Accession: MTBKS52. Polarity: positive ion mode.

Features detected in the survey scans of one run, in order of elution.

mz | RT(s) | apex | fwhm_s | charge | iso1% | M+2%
184.983 | 616 | 2.1e1 | 6 | - | - | -
241.882 | 616 | 1.6e1 | 6 | - | - | -
338.242 | 616 | 1.2e1 | 8 | - | - | -
112.516 | 617 | 1.1e1 | 4 | - | - | -
733.284 | 617 | 3.1e1 | 3 | - | - | -
677.365 | 618 | 4.9e1 | 4 | - | - | -
704.322 | 618 | 3.6e1 | 8 | - | - | -
673.296 | 618 | 2.1e1 | 3 | - | - | -
115.961 | 618 | 1.9e1 | 4 | - | - | -
705.826 | 618 | 3.1e1 | 7 | 2 | 109 | -
569.234 | 618 | 2.6e1 | 7 | 1 | 37 | -
1375.695 | 618 | 1.6e1 | 4 | - | - | -
229.139 | 618 | 1.2e1 | 3 | - | - | -
366.144 | 619 | 5.9e1 | 7 | - | - | -
515.313 | 619 | 4.3e1 | 4 | - | - | -
516.310 | 619 | 1.8e1 | 5 | - | - | -
154.987 | 619 | 1.4e1 | 5 | - | - | -
243.214 | 620 | 2.6e1 | 8 | - | - | -
678.370 | 620 | 2.3e1 | 7 | - | - | -
575.269 | 620 | 2.0e1 | 5 | - | - | -
573.235 | 620 | 1.3e1 | 7 | - | - | -
368.138 | 620 | 4.6e1 | 5 | - | - | -
568.240 | 620 | 1.4e1 | 3 | - | - | -
279.227 | 620 | 1.1e1 | 3 | - | - | -
135.114 | 620 | 1.0e1 | 2 | - | - | -
169.980 | 621 | 1.6e1 | 8 | - | - | -
154.993 | 621 | 1.6e1 | 4 | - | - | -
633.276 | 621 | 1.5e1 | 4 | - | - | -
404.332 | 622 | 1.9e1 | 6 | - | - | -
781.280 | 622 | 1.1e1 | 3 | - | - | -
141.960 | 623 | 3.9e1 | 14 | - | - | -
515.320 | 623 | 3.2e1 | 4 | - | - | -
335.259 | 623 | 4.7e1 | 4 | - | - | -
139.989 | 624 | 3.2e1 | 20 | - | - | -
241.882 | 625 | 1.4e1 | 5 | - | - | -
111.984 | 626 | 1.7e1 | 11 | - | - | -
145.955 | 626 | 1.2e1 | 5 | - | - | -
112.517 | 626 | 1.1e1 | 3 | - | - | -
130.967 | 627 | 3.1e1 | 26 | - | - | -
492.273 | 628 | 3.5e1 | 8 | - | - | -
521.275 | 628 | 3.4e1 | 3 | - | - | -
128.955 | 629 | 3.0e1 | 10 | - | - | -
184.989 | 629 | 2.1e1 | 9 | - | - | -
241.889 | 629 | 1.1e1 | 4 | - | - | -
115.965 | 629 | 2.1e1 | 14 | - | - | -
143.960 | 630 | 1.5e1 | 12 | - | - | -
101.070 | 632 | 1.1e1 | 6 | - | - | -
705.321 | 634 | 4.7e1 | 5 | 2 | 64 | -
286.120 | 634 | 1.4e1 | 3 | - | - | -
128.951 | 634 | 3.6e1 | 10 | - | - | -
705.833 | 634 | 3.3e1 | 5 | - | - | -
633.295 | 634 | 1.3e1 | 2 | - | - | -
497.313 | 635 | 4.5e1 | 7 | - | - | -
704.327 | 635 | 3.3e1 | 5 | 2 | 84 | -
571.242 | 635 | 2.0e1 | 3 | - | - | -
569.232 | 635 | 2.0e1 | 5 | - | - | -
515.318 | 635 | 4.2e1 | 3 | - | - | -
659.353 | 635 | 3.4e1 | 7 | - | - | -
368.144 | 635 | 3.4e1 | 8 | 2 | 38 | -
243.213 | 635 | 2.3e1 | 4 | - | - | -
309.213 | 636 | 1.5e1 | 3 | - | - | -
269.178 | 636 | 1.1e1 | 6 | - | - | -
595.286 | 636 | 2.5e1 | 8 | - | - | -
468.309 | 636 | 1.4e1 | 8 | - | - | -
617.271 | 637 | 2.2e1 | 8 | - | - | -
186.957 | 637 | 3.2e1 | 5 | - | - | -
715.312 | 637 | 1.2e1 | 3 | - | - | -
367.649 | 638 | 2.6e1 | 8 | - | - | -
358.159 | 638 | 1.7e1 | 2 | - | - | -
243.206 | 638 | 1.4e1 | 4 | - | - | -
111.984 | 638 | 1.6e1 | 7 | - | - | -
140.996 | 639 | 1.3e1 | 6 | - | - | -
113.962 | 639 | 4.8e1 | 6 | - | - | -
115.966 | 639 | 2.2e1 | 10 | - | - | -
184.991 | 639 | 1.5e1 | 5 | - | - | -
143.961 | 640 | 1.6e1 | 4 | - | - | -
117.962 | 640 | 1.2e1 | 10 | - | - | -
154.989 | 641 | 1.7e1 | 7 | - | - | -
113.014 | 641 | 1.4e1 | 5 | - | - | -
141.961 | 642 | 3.9e1 | 14 | - | - | -
145.955 | 642 | 1.2e1 | 5 | - | - | -
186.963 | 642 | 4.1e1 | 5 | - | - | -
139.987 | 642 | 2.6e1 | 6 | - | - | -
165.988 | 642 | 1.2e1 | 10 | - | - | -
452.244 | 643 | 1.4e1 | 5 | - | - | -
139.991 | 644 | 3.1e1 | 14 | - | - | -
128.952 | 644 | 3.2e1 | 13 | - | - | -
540.311 | 644 | 1.9e1 | 6 | - | - | -
492.271 | 645 | 1.7e1 | 4 | - | - | -
184.987 | 646 | 2.3e1 | 5 | - | - | -
130.970 | 647 | 2.7e1 | 6 | - | - | -
140.996 | 647 | 1.8e1 | 6 | - | - | -
184.981 | 650 | 2.6e1 | 3 | - | - | -
130.968 | 652 | 2.9e1 | 6 | - | - | -
182.976 | 652 | 1.6e1 | 4 | - | - | -
184.984 | 654 | 2.4e1 | 5 | - | - | -
117.964 | 654 | 1.3e1 | 8 | - | - | -
113.016 | 655 | 1.4e1 | 18 | - | - | -
333.138 | 657 | 1.7e1 | 5 | - | - | -
140.995 | 657 | 1.3e1 | 5 | - | - | -
130.967 | 657 | 2.8e1 | 17 | - | - | -
143.961 | 659 | 2.1e1 | 15 | - | - | -
366.373 | 659 | 1.3e1 | 5 | - | - | -
186.960 | 660 | 2.8e1 | 10 | - | - | -
141.985 | 660 | 2.1e1 | 5 | - | - | -
112.961 | 661 | 1.1e1 | 4 | - | - | -
577.278 | 661 | 2.3e1 | 5 | - | - | -
111.981 | 662 | 1.6e1 | 13 | - | - | -
165.985 | 662 | 1.1e1 | 10 | - | - | -
115.965 | 662 | 3.0e1 | 36 | - | - | -
154.993 | 662 | 1.5e1 | 11 | - | - | -
241.886 | 663 | 1.7e1 | 7 | - | - | -
141.963 | 664 | 5.1e1 | 8 | - | - | -
113.965 | 664 | 4.5e1 | 40 | - | - | -
139.988 | 664 | 3.4e1 | 31 | - | - | -
701.372 | 665 | 2.6e1 | 6 | - | - | -
186.961 | 666 | 2.8e1 | 3 | - | - | -
143.957 | 667 | 1.9e1 | 4 | - | - | -
469.228 | 668 | 3.5e1 | 5 | - | - | -
775.421 | 668 | 2.0e1 | 4 | - | - | -
300.974 | 668 | 1.2e1 | 4 | - | - | -
487.246 | 668 | 5.9e1 | 4 | 1 | 41 | -
145.954 | 669 | 1.4e1 | 4 | - | - | -
528.243 | 670 | 2.5e1 | 7 | - | - | -
140.995 | 670 | 1.7e1 | 8 | - | - | -
117.960 | 671 | 1.0e1 | 5 | - | - | -
559.183 | 671 | 2.6e1 | 4 | - | - | -
154.988 | 671 | 1.5e1 | 4 | - | - | -
500.282 | 672 | 1.7e1 | 5 | - | - | -
307.187 | 673 | 1.1e1 | 4 | - | - | -
110.020 | 674 | 2.7e1 | 5 | - | - | -
1353.027 | 674 | 1.2e1 | 3 | - | - | -
1014.534 | 674 | 1.1e1 | 4 | - | - | -
1352.738 | 674 | 1.5e1 | 5 | - | - | -
1014.786 | 674 | 1.3e1 | 2 | - | - | -
542.318 | 675 | 6.2e1 | 3 | - | - | -
619.249 | 675 | 2.2e1 | 5 | - | - | -
500.272 | 675 | 2.0e1 | 7 | - | - | -
112.517 | 675 | 1.6e1 | 9 | - | - | -
130.965 | 675 | 1.9e1 | 5 | - | - | -
186.961 | 676 | 2.9e1 | 3 | - | - | -
635.201 | 676 | 5.0e1 | 10 | - | - | -
601.261 | 676 | 3.1e1 | 4 | - | - | -
596.308 | 676 | 2.4e1 | 6 | - | - | -
581.282 | 676 | 1.8e1 | 3 | - | - | -
110.017 | 677 | 3.2e1 | 18 | - | - | -
634.197 | 677 | 2.6e1 | 7 | - | - | -
143.961 | 678 | 2.6e1 | 12 | - | - | -
602.256 | 678 | 1.7e1 | 6 | - | - | -
241.889 | 678 | 1.4e1 | 5 | - | - | -
535.221 | 678 | 1.4e1 | 6 | - | - | -
141.958 | 679 | 3.5e1 | 13 | - | - | -
288.627 | 679 | 1.6e1 | 6 | - | - | -
561.263 | 679 | 3.5e1 | 7 | - | - | -
637.193 | 679 | 3.0e1 | 9 | - | - | -
560.381 | 679 | 2.1e1 | 3 | - | - | -
511.264 | 679 | 1.6e1 | 5 | - | - | -
546.353 | 679 | 1.3e1 | 3 | - | - | -
157.999 | 679 | 1.2e1 | 3 | - | - | -
581.279 | 680 | 1.9e1 | 4 | - | - | -
532.344 | 680 | 4.6e1 | 7 | 1 | 44 | -
139.991 | 680 | 3.0e1 | 3 | - | - | -
243.215 | 680 | 2.3e1 | 3 | - | - | -
568.232 | 680 | 2.3e1 | 8 | - | - | -
1051.609 | 680 | 1.3e1 | 2 | 1 | 54 | -
286.119 | 680 | 1.2e1 | 5 | - | - | -
617.242 | 681 | 2.3e1 | 4 | - | - | -
543.272 | 681 | 1.7e1 | 3 | - | - | -
184.985 | 681 | 2.9e1 | 14 | - | - | -
596.316 | 681 | 2.1e1 | 4 | - | - | -
337.276 | 682 | 3.1e1 | 10 | - | - | -
632.196 | 682 | 2.5e1 | 5 | - | - | -
355.281 | 682 | 1.9e1 | 4 | - | - | -
111.981 | 682 | 1.8e1 | 4 | - | - | -
229.143 | 682 | 1.2e1 | 4 | - | - | -
696.418 | 682 | 1.1e1 | 4 | - | - | -
482.321 | 683 | 2.1e1 | 8 | - | - | -
141.982 | 683 | 1.9e1 | 8 | - | - | -
130.969 | 684 | 2.3e1 | 12 | - | - | -
139.988 | 684 | 3.4e1 | 17 | - | - | -
523.280 | 685 | 3.6e1 | 7 | - | - | -
113.964 | 685 | 3.8e1 | 14 | - | - | -
115.962 | 686 | 2.5e1 | 8 | - | - | -
143.961 | 686 | 2.1e1 | 11 | - | - | -
154.994 | 686 | 1.5e1 | 5 | - | - | -
470.231 | 687 | 2.4e1 | 4 | - | - | -
334.242 | 688 | 2.7e1 | 9 | - | - | -
460.284 | 688 | 2.6e1 | 5 | - | - | -
505.245 | 688 | 2.4e1 | 8 | - | - | -
113.014 | 688 | 1.8e1 | 9 | - | - | -
500.275 | 688 | 2.3e1 | 6 | - | - | -
259.207 | 688 | 2.3e1 | 5 | - | - | -
560.184 | 689 | 2.1e1 | 10 | - | - | -
506.268 | 689 | 1.4e1 | 3 | - | - | -
130.965 | 689 | 2.0e1 | 3 | - | - | -
229.054 | 689 | 1.9e1 | 4 | - | - | -
488.251 | 690 | 4.9e1 | 10 | - | - | -
488.242 | 690 | 3.5e1 | 6 | - | - | -
530.261 | 691 | 1.9e1 | 4 | - | - | -
542.324 | 691 | 4.6e1 | 3 | - | - | -
452.241 | 691 | 3.9e1 | 5 | - | - | -
508.282 | 691 | 1.7e1 | 4 | - | - | -
470.238 | 692 | 2.4e1 | 6 | - | - | -
489.262 | 692 | 4.0e1 | 6 | - | - | -
143.964 | 692 | 2.0e1 | 3 | - | - | -
529.247 | 693 | 5.6e1 | 10 | - | - | -
130.969 | 693 | 1.9e1 | 3 | - | - | -
563.186 | 693 | 1.6e1 | 4 | - | - | -
469.120 | 693 | 1.1e1 | 4 | - | - | -
530.251 | 694 | 1.6e1 | 4 | - | - | -
309.207 | 694 | 1.5e1 | 3 | - | - | -
336.264 | 695 | 5.1e1 | 3 | - | - | -
497.308 | 695 | 4.3e1 | 6 | 1 | 36 | -
568.233 | 695 | 3.8e1 | 7 | - | - | -
543.281 | 695 | 2.8e1 | 4 | - | - | -
569.236 | 695 | 2.5e1 | 5 | - | - | -
471.230 | 695 | 2.2e1 | 8 | - | - | -
128.956 | 695 | 2.2e1 | 8 | - | - | -
140.996 | 695 | 1.8e1 | 9 | - | - | -
617.228 | 695 | 1.3e1 | 3 | - | - | -
533.354 | 696 | 2.5e1 | 3 | - | - | -
243.213 | 696 | 2.1e1 | 5 | - | - | -
184.981 | 696 | 2.1e1 | 5 | - | - | -
515.325 | 696 | 2.0e1 | 5 | - | - | -
101.071 | 696 | 1.3e1 | 13 | - | - | -
601.262 | 696 | 1.2e1 | 9 | - | - | -
186.961 | 697 | 3.0e1 | 11 | - | - | -
532.343 | 698 | 5.9e1 | 7 | - | - | -
497.299 | 698 | 2.5e1 | 3 | - | - | -
579.283 | 698 | 6.0e1 | 12 | - | - | -
140.997 | 699 | 1.8e1 | 7 | - | - | -
113.965 | 700 | 4.5e1 | 21 | - | - | -
243.882 | 700 | 1.1e1 | 2 | - | - | -
115.966 | 700 | 1.9e1 | 14 | - | - | -
130.970 | 701 | 1.5e1 | 3 | - | - | -
241.888 | 701 | 1.1e1 | 4 | - | - | -
338.276 | 701 | 2.1e1 | 3 | - | - | -
111.981 | 702 | 1.3e1 | 6 | - | - | -
184.985 | 702 | 3.5e1 | 7 | - | - | -
144.980 | 702 | 1.1e1 | 6 | - | - | -
100.011 | 703 | 1.4e1 | 20 | - | - | -
165.986 | 703 | 1.3e1 | 7 | - | - | -
143.962 | 704 | 3.0e1 | 15 | - | - | -
128.952 | 704 | 2.7e1 | 6 | - | - | -
112.514 | 704 | 1.7e1 | 5 | - | - | -
619.278 | 705 | 2.7e1 | 8 | - | - | -
522.280 | 705 | 5.8e1 | 8 | - | - | -
154.993 | 705 | 1.7e1 | 4 | - | - | -
335.153 | 705 | 1.3e1 | 4 | - | - | -
141.959 | 706 | 3.9e1 | 14 | - | - | -
115.968 | 706 | 2.5e1 | 5 | - | - | -
113.013 | 706 | 1.9e1 | 9 | - | - | -
1102.539 | 706 | 1.4e1 | 5 | 2 | 95 | -
117.964 | 707 | 1.1e1 | 5 | - | - | -
1103.302 | 707 | 1.0e1 | 5 | 2 | 110 | -
454.292 | 707 | 2.1e1 | 5 | - | - | -
1104.036 | 707 | 1.5e1 | 3 | - | - | -
139.988 | 708 | 4.4e1 | 18 | - | - | -
141.961 | 710 | 3.7e1 | 11 | - | - | -
113.017 | 710 | 1.8e1 | 14 | - | - | -
145.953 | 710 | 1.3e1 | 4 | - | - | -
366.365 | 712 | 1.7e1 | 2 | - | - | -
115.965 | 713 | 2.6e1 | 15 | - | - | -
471.255 | 713 | 2.2e1 | 5 | - | - | -
165.986 | 713 | 1.2e1 | 6 | - | - | -
507.270 | 714 | 2.4e1 | 4 | - | - | -
113.965 | 714 | 4.2e1 | 52 | - | - | -
128.949 | 714 | 2.0e1 | 4 | - | - | -
243.886 | 715 | 1.4e1 | 3 | - | - | -
261.223 | 715 | 2.1e1 | 9 | - | - | -
110.018 | 716 | 3.1e1 | 56 | - | - | -
489.262 | 716 | 4.3e1 | 9 | - | - | -
529.254 | 716 | 2.2e1 | 4 | - | - | -
241.884 | 716 | 1.9e1 | 6 | - | - | -
130.969 | 716 | 1.6e1 | 7 | - | - | -
113.014 | 717 | 1.7e1 | 18 | - | - | -
433.234 | 717 | 5.4e1 | 8 | 1 | 23 | -
141.986 | 717 | 2.0e1 | 5 | - | - | -
139.991 | 718 | 3.8e1 | 5 | - | - | -
100.011 | 718 | 1.1e1 | 11 | - | - | -
490.262 | 718 | 1.2e1 | 4 | - | - | -
158.962 | 719 | 5.8e1 | 36 | - | - | -
101.073 | 720 | 1.2e1 | 4 | - | - | -
137.965 | 720 | 1.1e1 | 6 | - | - | -
141.963 | 721 | 4.4e1 | 5 | - | - | -
117.962 | 721 | 1.1e1 | 11 | - | - | -
677.386 | 721 | 1.7e1 | 4 | - | - | -
140.997 | 722 | 1.9e1 | 9 | - | - | -
380.330 | 722 | 1.5e1 | 4 | - | - | -
111.981 | 723 | 1.4e1 | 5 | - | - | -
424.352 | 723 | 1.1e1 | 5 | - | - | -
112.516 | 723 | 2.5e1 | 14 | - | - | -
141.957 | 725 | 3.3e1 | 9 | - | - | -
186.970 | 725 | 3.2e1 | 4 | - | - | -
145.955 | 725 | 1.9e1 | 8 | - | - | -
130.970 | 725 | 1.4e1 | 9 | - | - | -
128.953 | 726 | 2.3e1 | 12 | - | - | -
277.180 | 728 | 4.5e1 | 5 | - | - | -
139.987 | 729 | 4.9e1 | 12 | - | - | -
158.962 | 729 | 4.5e1 | 29 | - | - | -
421.226 | 729 | 1.7e1 | 3 | - | - | -
111.984 | 729 | 1.0e1 | 4 | - | - | -
399.254 | 730 | 4.5e1 | 6 | - | - | -
519.330 | 730 | 1.1e1 | 5 | - | - | -
518.319 | 730 | 2.9e1 | 4 | - | - | -
184.987 | 731 | 3.5e1 | 10 | - | - | -
499.317 | 731 | 1.7e1 | 6 | - | - | -
480.310 | 731 | 1.4e1 | 4 | - | - | -
579.282 | 734 | 3.1e1 | 6 | - | - | -
115.963 | 734 | 2.6e1 | 13 | - | - | -
597.311 | 734 | 1.7e1 | 4 | - | - | -
337.274 | 734 | 1.7e1 | 6 | - | - | -
523.357 | 734 | 5.3e1 | 5 | - | - | -
433.238 | 734 | 2.1e1 | 9 | - | - | -
580.298 | 735 | 1.3e1 | 6 | - | - | -
137.965 | 735 | 1.1e1 | 8 | - | - | -
241.883 | 736 | 1.5e1 | 5 | - | - | -
141.967 | 738 | 4.4e1 | 4 | - | - | -
117.962 | 738 | 1.3e1 | 4 | - | - | -
186.953 | 739 | 1.8e1 | 5 | - | - | -
115.966 | 739 | 2.8e1 | 19 | - | - | -
335.257 | 739 | 2.6e1 | 4 | - | - | -
243.892 | 739 | 1.4e1 | 4 | - | - | -
112.517 | 740 | 2.7e1 | 21 | - | - | -
128.953 | 740 | 1.8e1 | 11 | - | - | -
182.962 | 741 | 2.0e1 | 4 | - | - | -
101.067 | 741 | 1.1e1 | 4 | - | - | -
141.963 | 742 | 4.3e1 | 11 | - | - | -
117.958 | 742 | 1.2e1 | 6 | - | - | -
145.954 | 743 | 1.5e1 | 9 | - | - | -
142.995 | 743 | 1.1e1 | 4 | - | - | -
114.014 | 743 | 1.1e1 | 10 | - | - | -
130.968 | 744 | 1.9e1 | 3 | - | - | -
335.262 | 745 | 2.3e1 | 5 | - | - | -
165.986 | 745 | 1.7e1 | 13 | 1 | 18 | -
143.960 | 746 | 3.5e1 | 40 | - | - | -
100.011 | 747 | 1.5e1 | 7 | - | - | -
433.230 | 748 | 1.2e1 | 4 | - | - | -
335.256 | 749 | 3.1e1 | 8 | - | - | -
839.502 | 749 | 1.4e1 | 6 | - | - | -
137.967 | 750 | 1.1e1 | 13 | - | - | -
142.989 | 750 | 1.1e1 | 3 | - | - | -
523.361 | 751 | 3.9e1 | 5 | - | - | -
100.012 | 751 | 1.2e1 | 6 | - | - | -
145.956 | 752 | 1.4e1 | 8 | - | - | -
117.960 | 752 | 1.1e1 | 4 | - | - | -
141.959 | 752 | 3.1e1 | 5 | - | - | -
223.989 | 752 | 1.5e1 | 7 | - | - | -
113.014 | 753 | 2.8e1 | 16 | - | - | -
178.992 | 753 | 1.2e1 | 3 | - | - | -
301.138 | 754 | 4.0e1 | 4 | - | - | -
341.355 | 754 | 1.1e1 | 6 | - | - | -
241.881 | 754 | 1.9e1 | 7 | - | - | -
149.024 | 755 | 5.3e1 | 7 | - | - | -
184.983 | 757 | 3.7e1 | 5 | - | - | -
112.517 | 757 | 2.1e1 | 7 | - | - | -
115.964 | 758 | 2.8e1 | 6 | - | - | -
243.886 | 758 | 1.9e1 | 6 | - | - | -
145.950 | 758 | 1.9e1 | 12 | - | - | -
839.502 | 759 | 1.7e1 | 7 | - | - | -
142.989 | 759 | 1.4e1 | 5 | - | - | -
182.970 | 760 | 2.9e1 | 4 | - | - | -
422.268 | 761 | 1.1e1 | 10 | - | - | -
130.968 | 761 | 1.1e1 | 6 | - | - | -
128.952 | 762 | 1.1e1 | 5 | - | - | -
138.982 | 763 | 1.2e1 | 3 | - | - | -
165.986 | 764 | 1.6e1 | 5 | - | - | -
588.363 | 765 | 1.4e1 | 2 | - | - | -
340.357 | 765 | 4.8e1 | 26 | - | - | -
158.963 | 766 | 3.6e1 | 17 | - | - | -
128.957 | 766 | 1.1e1 | 2 | - | - | -
223.984 | 767 | 1.2e1 | 4 | - | - | -
839.512 | 767 | 1.7e1 | 4 | - | - | -
461.263 | 767 | 1.4e1 | 5 | - | - | -
145.959 | 768 | 1.2e1 | 5 | - | - | -
241.886 | 769 | 2.0e1 | 4 | - | - | -
341.358 | 769 | 1.3e1 | 8 | - | - | -
421.271 | 770 | 4.8e1 | 23 | - | - | -
141.958 | 770 | 3.2e1 | 10 | - | - | -
245.882 | 771 | 1.3e1 | 9 | - | - | -
184.986 | 771 | 4.9e1 | 25 | - | - | -
113.963 | 772 | 3.0e1 | 25 | - | - | -
141.984 | 772 | 2.7e1 | 5 | - | - | -
489.268 | 772 | 1.3e1 | 3 | - | - | -
144.982 | 773 | 1.2e1 | 5 | - | - | -
128.955 | 773 | 1.2e1 | 6 | - | - | -
125.965 | 773 | 1.2e1 | 2 | - | - | -
113.966 | 774 | 2.5e1 | 9 | - | - | -
531.280 | 774 | 3.9e1 | 4 | - | - | -
186.982 | 774 | 2.0e1 | 4 | - | - | -
509.280 | 775 | 3.0e1 | 3 | - | - | -
145.953 | 775 | 1.6e1 | 6 | - | - | -
113.013 | 776 | 2.1e1 | 4 | - | - | -
142.991 | 776 | 1.3e1 | 5 | - | - | -
101.509 | 776 | 1.3e1 | 3 | - | - | -
491.276 | 776 | 2.0e1 | 6 | - | - | -
335.257 | 776 | 1.5e1 | 6 | - | - | -
223.993 | 776 | 1.4e1 | 6 | - | - | -
509.287 | 777 | 3.6e1 | 7 | - | - | -
565.214 | 777 | 1.7e1 | 4 | - | - | -
